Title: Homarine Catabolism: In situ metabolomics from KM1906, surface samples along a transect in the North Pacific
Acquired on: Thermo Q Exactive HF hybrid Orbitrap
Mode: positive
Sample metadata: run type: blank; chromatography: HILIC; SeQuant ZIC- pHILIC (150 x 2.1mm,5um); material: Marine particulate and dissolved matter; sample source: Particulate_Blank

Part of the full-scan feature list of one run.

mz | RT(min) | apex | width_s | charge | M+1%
104.107 | 18.33 | 3.1e4 | 10 | - | -
112.076 | 18.33 | 3.0e4 | 47 | - | -
167.061 | 18.33 | 2.7e4 | 5 | - | -
109.102 | 18.35 | 3.5e4 | 53 | - | -
116.953 | 18.35 | 3.5e4 | 11 | - | -
157.134 | 18.35 | 3.1e4 | 9 | - | -
102.029 | 18.35 | 2.5e4 | 24 | - | -
240.986 | 18.36 | 3.0e4 | 8 | - | -
544.939 | 18.38 | 4.2e4 | 18 | - | -
354.099 | 18.38 | 3.1e4 | 9 | - | -
334.090 | 18.39 | 9.4e4 | 27 | - | -
99.067 | 18.39 | 4.1e4 | 71 | - | -
438.998 | 18.39 | 3.9e4 | 14 | - | -
116.071 | 18.39 | 3.8e4 | 36 | - | -
230.085 | 18.39 | 3.5e4 | 7 | - | -
113.071 | 18.39 | 3.5e4 | 27 | - | -
502.916 | 18.39 | 3.3e4 | 6 | - | -
327.001 | 18.39 | 2.9e4 | 6 | - | -
100.113 | 18.41 | 9.7e4 | 24 | - | -
343.296 | 18.41 | 4.0e4 | 32 | - | -
503.913 | 18.41 | 3.7e4 | 22 | - | -
278.995 | 18.41 | 3.4e4 | 13 | - | -
343.154 | 18.41 | 3.1e4 | 4 | - | -
121.966 | 18.41 | 3.1e4 | 12 | - | -
141.014 | 18.41 | 3.0e4 | 26 | - | -
141.114 | 18.41 | 2.6e4 | 17 | - | -
99.056 | 18.42 | 4.6e4 | 14 | - | -
341.104 | 18.42 | 3.5e4 | 22 | - | -
88.051 | 18.42 | 2.3e4 | 23 | - | -
382.130 | 18.44 | 4.3e4 | 8 | - | -
260.151 | 18.44 | 3.1e4 | 8 | - | -
136.000 | 18.44 | 3.1e4 | 7 | - | -
159.065 | 18.45 | 3.2e4 | 19 | - | -
227.263 | 18.47 | 5.0e4 | 39 | - | -
184.130 | 18.47 | 4.4e4 | 23 | - | -
105.034 | 18.47 | 4.3e4 | 16 | - | -
198.185 | 18.47 | 3.2e4 | 15 | - | -
115.956 | 18.47 | 2.4e4 | 8 | - | -
91.030 | 18.48 | 3.9e4 | 57 | - | -
184.075 | 18.48 | 3.5e4 | 26 | - | -
